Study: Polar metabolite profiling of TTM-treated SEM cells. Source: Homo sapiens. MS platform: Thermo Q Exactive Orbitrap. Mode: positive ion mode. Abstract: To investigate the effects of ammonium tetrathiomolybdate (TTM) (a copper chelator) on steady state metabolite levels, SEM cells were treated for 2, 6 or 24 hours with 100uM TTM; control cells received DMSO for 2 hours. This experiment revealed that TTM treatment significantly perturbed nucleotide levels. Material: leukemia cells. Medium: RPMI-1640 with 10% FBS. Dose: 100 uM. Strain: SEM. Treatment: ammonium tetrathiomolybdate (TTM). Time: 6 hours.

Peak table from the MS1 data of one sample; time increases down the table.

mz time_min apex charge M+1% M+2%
118.095 5.70 1.3e5 - - -
123.081 5.70 1.3e5 - - -
436.933 5.70 1.3e5 - - -
177.066 5.70 9.7e4 - - -
118.090 5.72 5.5e5 - - -
420.957 5.72 2.9e5 - - -
240.051 5.72 1.6e5 - - -
240.143 5.72 1.4e5 - - -
468.906 5.72 1.4e5 - - -
408.370 5.72 1.3e5 - - -
115.076 5.72 1.2e5 - - -
172.097 5.72 1.2e5 - - -
171.186 5.72 1.0e5 - - -
482.907 5.74 1.2e5 - - -
218.114 5.76 1.3e5 - - -
191.082 5.76 1.0e5 - - -
285.080 5.80 1.2e5 - - -
167.090 5.82 1.4e5 - - -
345.088 5.82 1.2e5 - - -
536.167 5.82 1.2e5 - - -
207.124 5.82 1.0e5 - - -
263.103 5.84 4.5e5 - - -
281.114 5.84 4.3e5 1 21 -
318.138 5.84 1.9e5 - - -
231.109 5.84 1.8e5 - - -
253.119 5.84 1.7e5 - - -
561.018 5.84 1.6e5 - - -
183.113 5.84 1.5e5 - - -
335.107 5.84 1.3e5 - - -
358.369 5.84 1.2e5 - - -
73.040 5.84 1.1e5 - - -
487.006 5.84 9.2e4 - - -
129.105 5.85 6.4e5 - - -
466.909 5.85 5.2e5 1 17 -
102.066 5.85 2.0e5 - - -
160.097 5.85 1.4e5 - - -
286.250 5.85 1.2e5 - - -
570.459 5.85 1.2e5 - - -
172.068 5.85 1.1e5 - - -
79.029 5.85 9.7e4 - - -
325.121 5.87 3.8e5 - - -
198.044 5.87 2.7e5 - - -
166.108 5.87 2.4e5 - - -
118.066 5.87 2.1e5 - - -
134.069 5.87 1.6e5 - - -
260.094 5.87 1.5e5 - - -
131.163 5.87 1.3e5 - - -
116.144 5.87 1.3e5 - - -
123.092 5.87 1.2e5 - - -
235.081 5.87 9.0e4 - - -
278.105 5.89 4.0e5 - - -
120.070 5.89 1.9e5 - - -
339.118 5.89 1.1e5 - - -
518.001 5.89 9.3e4 - - -
158.068 5.91 6.2e5 - - -
137.046 5.91 2.1e5 - - -
144.102 5.91 1.5e5 - - -
182.093 5.91 1.4e5 - - -
210.096 5.91 1.4e5 - - -
146.060 5.91 1.3e5 - - -
912.012 5.91 1.2e5 - - -
362.109 5.91 1.1e5 - - -
155.046 5.91 1.0e5 - - -
159.092 5.91 9.8e4 - - -
336.130 5.91 9.2e4 - - -
203.093 5.93 3.5e5 - - -
104.053 5.93 3.4e5 - - -
184.080 5.93 1.3e5 - - -
126.075 5.93 9.6e4 - - -
283.093 5.93 9.1e4 - - -
189.075 5.95 4.0e5 - - -
550.007 5.95 2.8e5 - - -
292.115 5.95 1.3e5 - - -
557.995 5.95 1.1e5 - - -
98.072 5.95 1.1e5 - - -
84.064 5.95 1.1e5 - - -
300.202 5.95 9.4e4 - - -
155.069 5.97 5.8e5 - - -
203.111 5.97 3.5e5 - - -
222.117 5.97 1.2e5 - - -
140.045 5.99 1.7e5 - - -
384.297 5.99 1.3e5 - - -
155.076 5.99 1.0e5 - - -
109.064 6.01 7.9e5 - - -
277.137 6.01 2.6e5 - - -
121.063 6.01 2.0e5 - - -
294.155 6.01 1.5e5 - - -
158.084 6.01 1.4e5 - - -
166.072 6.01 1.3e5 - - -
283.176 6.01 1.0e5 - - -
218.066 6.01 1.0e5 - - -
149.060 6.01 1.0e5 - - -
434.936 6.03 9.5e5 1 18 -
247.110 6.03 3.9e5 - - -
102.052 6.03 3.5e5 - - -
229.099 6.03 3.4e5 - - -
237.087 6.03 2.7e5 - - -
242.103 6.03 2.4e5 - - -
172.072 6.03 2.2e5 - - -
281.080 6.03 2.1e5 - - -
307.077 6.03 2.0e5 - - -
200.104 6.03 1.8e5 - - -
157.072 6.03 1.3e5 - - -
398.978 6.03 1.2e5 - - -
155.107 6.03 1.1e5 - - -
318.100 6.03 1.1e5 - - -
357.130 6.03 1.0e5 - - -
90.548 6.03 9.4e4 - - -
185.045 6.03 9.1e4 - - -
74.060 6.05 6.8e5 - - -
204.101 6.05 4.7e5 - - -
830.908 6.05 1.6e5 - - -
224.077 6.05 1.5e5 - - -
107.066 6.05 1.4e5 - - -
263.070 6.05 1.0e5 - - -
218.176 6.07 2.2e5 - - -
679.980 6.07 2.0e5 2 47 -
203.116 6.07 1.7e5 - - -
190.050 6.07 1.5e5 - - -
182.191 6.07 1.5e5 - - -
498.029 6.07 1.2e5 - - -
358.369 6.07 1.2e5 - - -
336.312 6.07 1.1e5 - - -
79.029 6.07 1.0e5 - - -
182.082 6.07 9.5e4 - - -
576.006 6.08 5.0e5 - - -
203.113 6.08 4.5e5 - - -
349.142 6.08 2.7e5 - - -
116.107 6.08 2.5e5 - - -
114.111 6.08 9.8e4 - - -
546.008 6.08 8.9e4 - - -
120.070 6.10 2.8e5 - - -
517.043 6.10 2.5e5 - - -
569.962 6.10 1.1e5 - - -
222.110 6.10 1.0e5 - - -
732.554 6.10 9.1e4 - - -
152.071 6.10 8.8e4 - - -
87.092 6.12 1.2e5 - - -
218.086 6.12 1.0e5 - - -
338.109 6.12 1.0e5 - - -
260.113 6.14 6.6e5 - - -
180.033 6.14 2.8e5 - - -
577.008 6.14 1.6e5 - - -
302.017 6.14 1.5e5 - - -
199.181 6.14 1.5e5 - - -
240.098 6.14 1.3e5 - - -
240.143 6.14 1.2e5 - - -
172.097 6.14 1.1e5 - - -
345.130 6.14 1.1e5 - - -
272.125 6.14 9.5e4 - - -
127.051 6.14 9.5e4 - - -
102.060 6.16 1.7e5 - - -
403.306 6.16 9.9e4 - - -
102.058 6.18 3.5e5 - - -
159.069 6.18 2.0e5 - - -
154.087 6.18 9.7e4 - - -
146.062 6.18 9.7e4 - - -
148.061 6.18 9.1e4 - - -
869.946 6.20 1.2e5 - - -
248.094 6.20 8.9e4 - - -
236.113 6.22 3.1e5 - - -
602.003 6.22 2.5e5 - - -
120.062 6.22 2.3e5 - - -
231.106 6.22 1.1e5 - - -
84.064 6.22 9.2e4 - - -
163.076 6.22 9.1e4 - - -
216.098 6.24 1.9e5 - - -
142.064 6.26 2.7e5 - - -
128.144 6.26 1.1e5 - - -
129.105 6.28 4.3e5 - - -
160.074 6.28 3.0e5 - - -
211.181 6.28 1.1e5 - - -
164.082 6.30 1.4e5 - - -
185.165 6.30 1.3e5 - - -
251.047 6.30 9.6e4 - - -
277.201 6.30 8.9e4 - - -
167.155 6.32 9.0e5 - - -
294.055 6.32 9.8e4 - - -
436.933 6.33 1.8e5 - - -
459.977 6.33 1.8e5 - - -
368.265 6.35 9.5e4 - - -
126.075 6.35 8.9e4 - - -
461.360 6.37 9.2e5 1 30 -
513.088 6.37 8.5e5 - - -
836.917 6.37 6.5e5 1 34 25
630.051 6.37 5.5e5 - - -
455.034 6.37 4.3e5 - - -
244.093 6.37 3.7e5 - - -
852.891 6.37 2.6e5 1 32 37
242.078 6.39 1.2e5 - - -
247.129 6.45 4.5e5 - - -
165.051 6.45 2.8e5 - - -
250.052 6.45 2.5e5 - - -
181.029 6.45 1.6e5 - - -
631.053 6.45 1.3e5 - - -
413.143 6.45 1.2e5 - - -
219.098 6.47 4.8e5 - - -
289.056 6.47 4.0e5 - - -
365.998 6.47 3.2e5 - - -
116.046 6.47 2.7e5 - - -
